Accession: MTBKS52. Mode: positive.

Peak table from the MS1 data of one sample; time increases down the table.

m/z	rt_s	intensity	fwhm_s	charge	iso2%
690.684	981	9.3e1	11	-	-
645.613	981	6.9e1	5	-	-
482.465	981	5.2e1	5	-	-
716.700	982	5.5e1	7	-	-
430.905	982	5.2e1	5	-	-
605.900	982	2.2e1	6	-	-
577.548	983	8.7e1	5	-	-
539.544	983	7.7e1	6	-	-
723.679	983	2.7e1	4	-	-
642.599	984	7.7e1	5	-	-
570.578	984	7.5e1	3	-	-
555.557	984	6.3e1	4	-	-
468.452	984	3.7e1	4	-	-
496.482	984	7.5e1	10	-	-
631.592	985	7.3e1	3	-	-
702.672	985	5.1e1	4	-	-
688.667	986	7.6e1	4	-	-
115.090	986	4.5e1	3	-	-
610.188	987	7.6e1	4	-	-
679.686	987	4.7e1	5	-	-
508.491	987	8.7e1	8	-	-
141.000	987	2.5e1	3	-	-
612.178	988	4.9e1	4	-	-
745.634	988	2.1e1	4	-	-
565.549	988	9.6e1	8	-	-
597.619	988	7.9e1	6	-	-
484.484	988	4.8e1	4	-	-
676.758	988	3.2e1	3	-	-
158.971	989	8.7e1	8	-	-
728.714	989	5.4e1	6	-	-
504.438	989	4.1e1	4	-	-
522.508	989	9.8e1	7	-	-
512.521	990	8.3e1	5	-	-
692.693	990	8.1e1	5	-	-
586.539	990	7.0e1	3	-	-
589.552	990	6.6e1	5	-	-
584.599	990	5.5e1	4	-	-
102.089	990	4.3e1	8	-	-
510.509	991	8.6e1	5	-	-
555.525	991	4.7e1	5	-	-
